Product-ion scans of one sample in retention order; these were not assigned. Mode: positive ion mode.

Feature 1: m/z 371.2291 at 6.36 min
strong (>30%): 178.0872 266.9988 161.0592 250.9662 355.0702
medium (5-30%): 73.0489 281.0510 265.0211 248.9909 143.0473

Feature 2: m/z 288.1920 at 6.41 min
strong (>30%): 129.1012 72.0826
medium (5-30%): 86.0974 157.0969 132.1024 55.0574
weak (<5%): 242.1152 228.1023 172.0373 57.0585

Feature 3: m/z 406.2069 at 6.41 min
strong (>30%): 209.1174 191.1057 227.1270 149.0962 131.0843 167.1109 85.0675
medium (5-30%): 165.0857 145.1011 388.1538

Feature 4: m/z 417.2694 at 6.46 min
strong (>30%): 86.0984 171.1113 143.1166 247.1281 304.1452
medium (5-30%): 284.1961 325.0641 72.0833 239.1706 256.1967

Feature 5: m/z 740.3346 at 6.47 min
strong (>30%): 740.3270 309.0934
medium (5-30%): 177.0550 253.1286 441.1332 235.1149
weak (<5%): 405.1180 400.1953 156.0746 442.1983

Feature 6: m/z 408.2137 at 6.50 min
strong (>30%): 408.2082 390.1851 249.1140 248.0860 293.1498 164.1073 84.0837
medium (5-30%): 70.0678 176.0287 81.0415

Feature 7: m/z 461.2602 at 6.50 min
strong (>30%): 173.1319 267.0528 144.1030 461.2537 86.0939 72.0823 443.1407 259.0975 243.1384 158.1250

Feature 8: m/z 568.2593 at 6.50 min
strong (>30%): 227.1252 209.1116 326.1366 191.1034 308.1213
medium (5-30%): 145.1038 393.2184 349.1761 439.2367 85.0642

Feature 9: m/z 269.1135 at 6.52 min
strong (>30%): 124.0744 269.1102 113.9652
medium (5-30%): 131.0034 72.9378 199.1122 137.0243 70.0644 154.9850 115.0485

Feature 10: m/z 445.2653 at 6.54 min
strong (>30%): 261.1412 86.0983 157.1338 185.1302
medium (5-30%): 298.2217 341.0172 148.0594 298.2076 130.0455 250.9617

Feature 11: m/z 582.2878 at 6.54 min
strong (>30%): 353.1843 240.0944 422.2041 439.2176 467.2368 228.1355 222.0909 422.2210 565.2427 468.2198

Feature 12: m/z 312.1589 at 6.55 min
strong (>30%): 136.0390 167.1167 137.0456 138.0946 195.1138 201.1016
medium (5-30%): 164.1073 206.0793 138.0887 130.0448

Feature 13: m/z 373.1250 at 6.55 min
strong (>30%): 269.0018 357.0604 373.1219 266.9985 73.0480 250.9727 252.9601
medium (5-30%): 72.0854 86.0992 178.9656

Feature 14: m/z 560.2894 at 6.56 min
strong (>30%): 356.1814 243.1016 233.1169 261.1172 132.0627 524.2142
medium (5-30%): 374.1796 187.1022 445.2134 261.0943

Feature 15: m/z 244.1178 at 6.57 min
strong (>30%): 126.0548 172.0578 98.0598
medium (5-30%): 70.0675 208.0947 144.0673 226.1074 180.0812 182.0786 69.0356

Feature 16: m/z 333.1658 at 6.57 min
strong (>30%): 158.1175 86.0980
medium (5-30%): 148.0612 130.0487 84.0475 186.1061 220.1367 102.0531
weak (<5%): 69.0720 186.0722

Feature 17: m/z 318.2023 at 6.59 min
strong (>30%): 219.1326 72.0820 173.1271 159.1124 86.0945 187.1076
medium (5-30%): 132.0964 318.2002 256.1111 128.1027

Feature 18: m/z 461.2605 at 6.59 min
strong (>30%): 173.1275 261.1485 201.1249 86.0981
medium (5-30%): 148.0604 194.1019 128.1055 314.2017 221.1351 332.1386

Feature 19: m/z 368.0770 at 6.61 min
strong (>30%): 86.0976
medium (5-30%): 174.0188 368.0742 249.0692 294.1523 142.0696 206.0074 149.0253 225.1140 174.0329

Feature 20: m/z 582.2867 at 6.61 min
strong (>30%): 467.2335 422.2103 240.0998 228.1320 230.1113 565.2511 353.1871 468.2179 450.1853 86.0972

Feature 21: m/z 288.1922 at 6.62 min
strong (>30%): 72.0826 86.0976 189.1234
medium (5-30%): 132.1024 55.0579 143.1178 157.0947 200.1098 129.1026
weak (<5%): 171.1134

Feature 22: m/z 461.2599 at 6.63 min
strong (>30%): 173.1282 261.1423 86.0984 201.1270 201.1179
medium (5-30%): 148.0578 199.1779 443.1573 314.2078 213.0446

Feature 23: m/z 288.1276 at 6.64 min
strong (>30%): 72.0833 86.0975 189.1220 132.1022 143.1180
medium (5-30%): 55.0581 157.0975 129.1039 200.1055
weak (<5%): 171.1133

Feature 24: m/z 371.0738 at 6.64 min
strong (>30%): 266.9991 250.9663
medium (5-30%): 355.0706 73.0487 248.9874 265.0213 222.9351 281.0454 86.0985 133.0115

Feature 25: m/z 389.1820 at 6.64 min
strong (>30%): 144.0787 171.0887 267.9966
medium (5-30%): 182.0621 266.9987 356.0637 154.0668 158.0992 225.1031 156.0764

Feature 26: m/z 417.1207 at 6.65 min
strong (>30%): 325.0729 279.0674 86.0976 281.0757 192.0615 251.0759 325.0596 281.0946
medium (5-30%): 399.1838 192.1113

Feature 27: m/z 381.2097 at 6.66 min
strong (>30%): 282.1465
medium (5-30%): 335.0551 233.0135 196.1027 186.0646 176.0603 130.0489 197.9677 177.0569 149.0600

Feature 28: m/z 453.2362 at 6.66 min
strong (>30%): 236.1264 200.1052 254.1365 390.1713 86.0969
medium (5-30%): 254.1181 435.1840 417.1624 178.0540 315.0996

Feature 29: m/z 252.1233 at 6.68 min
strong (>30%): 252.1210 138.0539
medium (5-30%): 120.0456 180.0620 162.0326 73.0280 192.0975 121.0307 164.9870 162.0190

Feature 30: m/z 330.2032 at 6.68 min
strong (>30%): 72.0815 192.1043 189.1218
medium (5-30%): 114.0906 312.1606 178.0658 156.0963 312.1176 55.0584 164.1068

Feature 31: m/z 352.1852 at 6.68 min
strong (>30%): 352.1839 281.1483
medium (5-30%): 182.0747 235.1407 136.0711 207.1086 120.0820 263.1339 253.1171 306.1899

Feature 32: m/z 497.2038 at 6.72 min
strong (>30%): 199.0879 181.0791 402.1601 384.1393 278.1494
medium (5-30%): 169.0798 218.0879 152.0483 229.0882 136.0817

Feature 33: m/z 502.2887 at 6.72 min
strong (>30%): 185.1587 270.1757 484.0942 410.1243 200.1048 86.1008 157.0952 153.0514 129.1011
medium (5-30%): 281.0733

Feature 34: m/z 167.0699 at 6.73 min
strong (>30%): 84.9596 77.0406 167.0691 123.0429 151.0321 78.0434
medium (5-30%): 51.0254 53.0069 65.0432 122.0302

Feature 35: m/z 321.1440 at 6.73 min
strong (>30%): 249.0806 127.0909 70.0678 190.0550 257.0706 132.0849 303.1320 178.0877 56.0520 161.0875

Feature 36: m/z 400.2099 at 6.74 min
strong (>30%): 201.1101 200.1088 105.0710
medium (5-30%): 106.0738 203.1141 70.0673 382.1533 257.1297 223.1229 382.1169

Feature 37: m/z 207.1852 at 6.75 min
strong (>30%): 137.1068 207.1828 190.9992
medium (5-30%): 107.0525 105.0118 98.9795 174.0525 120.0810
weak (<5%): 109.0975

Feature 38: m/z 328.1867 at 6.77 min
strong (>30%): 183.1124 72.0833 84.0463
medium (5-30%): 118.0868 138.0904 55.0575 155.1154 229.1523 197.1320
weak (<5%): 70.0663

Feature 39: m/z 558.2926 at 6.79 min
strong (>30%): 231.1131 158.0971
medium (5-30%): 214.0858 188.0713 168.0814
weak (<5%): 143.0740 130.0660 146.0602 154.0650 144.0798

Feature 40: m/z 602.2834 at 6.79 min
strong (>30%): 231.1113 158.0955
medium (5-30%): 214.0861 188.0704 168.0792
weak (<5%): 602.2772 326.1364 232.1222 425.1631 143.0734

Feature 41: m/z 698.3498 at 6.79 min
strong (>30%): 244.1310 468.2469
medium (5-30%): 147.0772 698.3465 680.1993
weak (<5%): 158.1002 70.0661 227.1016 231.1133 130.0509

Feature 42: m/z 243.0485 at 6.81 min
strong (>30%): 160.1117 187.1218
medium (5-30%): 215.1193 170.0938 110.9756 197.1089 91.0541 152.0574 103.0536 132.0790

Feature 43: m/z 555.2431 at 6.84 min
strong (>30%): 231.1140 158.0965 325.1375
medium (5-30%): 307.1278 191.0811 188.0716 168.0783 214.0814 423.1288 214.0935

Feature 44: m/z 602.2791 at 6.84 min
strong (>30%): 231.1131 158.0957
medium (5-30%): 214.0886 372.1798 602.2866 168.0811 188.0705 232.1236
weak (<5%): 130.0669 154.0612

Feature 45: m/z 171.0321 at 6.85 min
strong (>30%): 117.0605 142.0565
medium (5-30%): 110.9725 169.0738 91.0541 77.0444 56.9690
weak (<5%): 116.0536

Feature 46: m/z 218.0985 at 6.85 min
strong (>30%): 200.1281 110.9751 56.9680 116.9914 153.0263 72.0842 69.0755 114.0925 156.0990 71.9543

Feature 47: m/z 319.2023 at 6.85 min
strong (>30%): 301.1266 273.0319 159.0116 245.0840 157.9987 227.0707 169.0784 89.9412 206.1220 159.0031

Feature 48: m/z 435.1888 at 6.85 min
strong (>30%): 303.1141 257.1046 153.0217 257.0596 143.0376 435.1859 229.1116 171.0341 321.1211 275.1157

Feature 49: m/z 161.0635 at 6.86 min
strong (>30%): 110.9793 153.0200 56.9687 71.9523
medium (5-30%): 66.9863 124.9949 146.0740 145.0770 55.0603 55.9336

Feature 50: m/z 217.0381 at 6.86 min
strong (>30%): 84.9607 56.9677 153.0223 128.0578
medium (5-30%): 125.0272 173.0813 155.0666 55.0589 71.9563 110.9702

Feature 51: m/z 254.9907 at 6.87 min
strong (>30%): 130.0859 181.1349 84.0817 70.0674
medium (5-30%): 209.1287 55.0579 181.0849 56.0518 152.1049 125.0699

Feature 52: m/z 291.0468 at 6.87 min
strong (>30%): 243.0416 188.0164 130.0475 140.0164 96.0444
medium (5-30%): 197.0525 112.0388 78.9699 60.0466 55.0208

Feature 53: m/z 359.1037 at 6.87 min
strong (>30%): 226.0674 262.0849 158.0023 290.0810 176.0160 142.9792 143.1174 204.0080 211.0072 254.0675

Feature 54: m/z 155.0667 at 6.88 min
strong (>30%): 72.9387
medium (5-30%): 53.0449 70.0658 56.9657 55.9330
weak (<5%): 81.0745

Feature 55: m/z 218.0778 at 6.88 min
strong (>30%): 153.0214 110.9759 124.9912 56.9677 71.9541 171.0314 69.0740 116.9892 200.1291 66.9876

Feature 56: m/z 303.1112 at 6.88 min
strong (>30%): 153.0210 143.0409 171.0385 166.9233 257.0953 56.9684 257.0561 87.1029
medium (5-30%): 84.0526 181.0779

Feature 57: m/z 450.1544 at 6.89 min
strong (>30%): 226.0665 176.0152 213.0224 262.0933 290.0730 183.0114 158.0028 127.9952 211.0062
medium (5-30%): 272.0735

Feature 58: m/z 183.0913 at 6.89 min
strong (>30%): 183.0887 115.0530
medium (5-30%): 140.0518 154.0655 142.0590 89.0349 56.9454 168.0679 181.0758 97.9691

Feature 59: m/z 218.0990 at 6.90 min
strong (>30%): 153.0201 110.9736 116.9931 56.9674 200.1268 69.0727 124.9929
medium (5-30%): 143.0370 71.9528 135.0017

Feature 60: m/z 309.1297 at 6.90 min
strong (>30%): 135.0036 116.9925 177.0510 263.1226 114.9985
medium (5-30%): 217.0811 207.0568 261.1296 133.0069 195.0573

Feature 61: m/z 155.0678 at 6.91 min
strong (>30%): 72.9387
medium (5-30%): 81.0712 82.0622 79.0565 55.0572 67.9345 55.9387 68.0517 51.9452 100.9328

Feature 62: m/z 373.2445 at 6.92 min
strong (>30%): 86.0982 268.9975 129.1008 157.1326 250.9926 73.0502 260.1933 357.0733 185.1305 252.9703

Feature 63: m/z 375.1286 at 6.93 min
strong (>30%): 375.1254
medium (5-30%): 185.1635 213.1548 137.0609 86.0982 243.1151 271.0009 218.0829 199.0865 158.0968

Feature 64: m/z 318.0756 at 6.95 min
strong (>30%): 142.9757 226.0645 176.0116 209.1250 158.0028 55.9377 144.1038 72.9379 89.9422 211.0015

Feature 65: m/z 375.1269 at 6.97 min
strong (>30%): 375.1259 185.1673
medium (5-30%): 213.1549 86.0954 186.1031 231.1807 224.0868 158.0838 72.0822 178.0778

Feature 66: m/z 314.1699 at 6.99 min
strong (>30%): 86.0979 132.1022 155.0813 84.0449 203.1429
medium (5-30%): 127.0897 157.1285 164.0761 183.0826 268.1138

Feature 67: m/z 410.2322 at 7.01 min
strong (>30%): 410.2303 392.1467 156.0795 110.0693
medium (5-30%): 182.1450 72.0841 333.0692 323.1483 136.0825 156.0699

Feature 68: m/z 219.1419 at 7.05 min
strong (>30%): 145.1104 144.0993 69.0735 173.1045 70.0661 91.0559
medium (5-30%): 56.9444 99.0977 173.1171 70.0743

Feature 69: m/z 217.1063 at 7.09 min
strong (>30%): 217.1023 155.0692 93.0682 55.0233
medium (5-30%): 199.0824 111.0426 181.0827 171.1019 155.0626 153.0174

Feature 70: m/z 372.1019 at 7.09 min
strong (>30%): 267.9985 266.9978 251.9666 73.0484 354.1784
medium (5-30%): 250.9680 356.0797 356.0652 282.0571 266.0234

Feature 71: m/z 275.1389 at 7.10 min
strong (>30%): 70.0673 275.1395
medium (5-30%): 132.0822 130.0626 187.0825 131.0490 216.0730 258.1161 144.0788 133.9875

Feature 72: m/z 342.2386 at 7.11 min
strong (>30%): 86.0978 199.1796 116.0712
medium (5-30%): 70.0678 227.1739 69.0726
weak (<5%): 229.1447 210.1511 171.1893 165.0687

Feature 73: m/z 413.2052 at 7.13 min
strong (>30%): 281.0837 263.0728 253.0766 152.1020
medium (5-30%): 86.0982 395.1531 70.0653 253.0935 96.0422 182.0904

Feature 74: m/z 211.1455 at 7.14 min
strong (>30%): 193.1385 70.0665 122.0583 123.0635 86.0968 137.0796
medium (5-30%): 154.0722 138.1269 160.0844 91.0513

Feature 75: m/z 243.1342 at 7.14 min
strong (>30%): 84.0462 86.0979
medium (5-30%): 132.1021 197.1293 56.0531
weak (<5%): 141.0655 129.0672 243.1357 152.1086 102.0562

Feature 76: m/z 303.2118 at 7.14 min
strong (>30%): 144.1025 72.0834
medium (5-30%): 204.1440 132.1023 197.1247 86.0985 73.0857 98.0942 143.1163 84.0453

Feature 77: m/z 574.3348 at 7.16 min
strong (>30%): 332.2193 201.1200 213.1243 233.1518 173.1255 243.1371
medium (5-30%): 197.1298 332.1526 235.1448 72.0828

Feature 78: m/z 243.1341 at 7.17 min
strong (>30%): 84.0460 86.0979
medium (5-30%): 132.1026 197.1284 56.0528
weak (<5%): 141.0664 243.1314 129.0663 113.0726 152.1096

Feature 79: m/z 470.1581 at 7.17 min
strong (>30%): 408.1584 452.1519 281.0579 436.1722 253.0622
medium (5-30%): 297.0521 263.0715 243.1302 437.1785 390.1420

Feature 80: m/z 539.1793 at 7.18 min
strong (>30%): 503.1511 297.0512
medium (5-30%): 521.1658 251.0477 279.0496 179.1204
weak (<5%): 207.1096 501.5504 475.1768 392.0762

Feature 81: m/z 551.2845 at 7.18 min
strong (>30%): 551.2769
medium (5-30%): 435.1992 515.2441 309.0802 453.2151 243.1230 309.1459 309.1135 281.0791 265.0481

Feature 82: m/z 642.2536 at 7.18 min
strong (>30%): 400.1354 310.1311 469.1516 451.1385 624.2267 241.0613
medium (5-30%): 400.1669 642.2449 313.1180 310.0829

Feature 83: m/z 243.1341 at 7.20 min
strong (>30%): 84.0460 86.0979
medium (5-30%): 132.1026 197.1290 56.0527
weak (<5%): 129.0657 141.0672 243.1327 152.1045 113.0734

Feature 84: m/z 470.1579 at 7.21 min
strong (>30%): 408.1559 452.1477 436.1674 281.0584
medium (5-30%): 338.0751 243.1310 263.0686 253.0631 362.1522 297.0538

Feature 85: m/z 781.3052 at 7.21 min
strong (>30%): 503.1596 521.1683
medium (5-30%): 539.1823 297.0527 434.1256
weak (<5%): 477.1768 781.3121 520.1819 392.0979 433.1142

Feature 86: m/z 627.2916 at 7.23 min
strong (>30%): 436.1741 454.1870 385.1652 212.0595
medium (5-30%): 392.1830 263.0737
weak (<5%): 168.0716 265.0912 230.0701 281.0816

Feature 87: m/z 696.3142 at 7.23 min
strong (>30%): 436.1744 454.1881
medium (5-30%): 505.1942 487.1883 523.2172 212.0577 523.1917 392.1840 263.0697 281.0808

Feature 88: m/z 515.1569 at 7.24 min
strong (>30%): 407.1501 364.1344 451.1336 378.1094 379.1580 469.1667 405.1394 336.0966 364.1060 251.0537

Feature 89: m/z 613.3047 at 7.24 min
strong (>30%): 371.1780 422.1884
medium (5-30%): 257.1061 325.1669 308.1238 243.1360 371.1331 198.0744 440.1665 161.0475

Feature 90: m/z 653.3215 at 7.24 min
strong (>30%): 538.2574
medium (5-30%): 297.1239 186.0870 410.1948 410.2122 653.3243 427.2369 411.2491 227.1068 225.1279

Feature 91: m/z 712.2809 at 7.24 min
strong (>30%): 452.1446 503.1586 408.1569 470.1569 521.1646 297.0529
medium (5-30%): 539.1740 281.0606 338.0780 505.2055

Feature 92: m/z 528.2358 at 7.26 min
strong (>30%): 355.1443 286.1509 197.1257 355.1031 144.1000 285.1742 283.1425 247.0779 132.1008 128.1088

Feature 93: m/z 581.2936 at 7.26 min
strong (>30%): 517.1761 408.1457 339.1617 581.2877 563.2371 339.1075 338.1679 430.1199 279.1388
medium (5-30%): 474.0906

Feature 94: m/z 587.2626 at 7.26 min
strong (>30%): 587.2619 345.1491 327.0938 345.1714 345.0980 265.1064
medium (5-30%): 309.0638 173.0948 263.1420 551.1938

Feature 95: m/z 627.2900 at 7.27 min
strong (>30%): 436.1728 454.1832 385.1643 212.0588
medium (5-30%): 392.1843
weak (<5%): 168.0680 263.0668 281.0803 333.1479 152.0386

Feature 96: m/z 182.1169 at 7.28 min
strong (>30%): 112.0377 182.1134 146.0664 56.9686
medium (5-30%): 94.0306 51.0255 77.0401 121.9940
weak (<5%): 110.0549

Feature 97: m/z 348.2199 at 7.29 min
strong (>30%): 128.1078 129.1104 86.0979 174.1120 175.1143 132.1014 87.1018
medium (5-30%): 133.1062 156.1019 212.0589

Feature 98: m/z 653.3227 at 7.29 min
strong (>30%): 538.2552 410.1978
medium (5-30%): 297.1222 299.1716 186.0888 227.0959 240.0951 225.1242 410.2162 427.2215

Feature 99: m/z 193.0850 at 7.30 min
strong (>30%): 97.9912 86.0955 166.0590
medium (5-30%): 150.0373 168.0715 83.9764 128.9898 152.0383 54.9877 81.9615

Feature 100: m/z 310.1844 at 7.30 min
strong (>30%): 96.0467 184.0412 264.1769 72.0861 113.9670 242.0942 272.1102 212.0592 156.0126
medium (5-30%): 250.1009

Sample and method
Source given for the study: vinegar
Mass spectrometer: Agilent 5977B,  TripleTOF5600
Sample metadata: material: commercial vinegar
Title: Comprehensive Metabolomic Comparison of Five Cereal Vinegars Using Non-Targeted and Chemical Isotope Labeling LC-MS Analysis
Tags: GC-MS, LC-MS
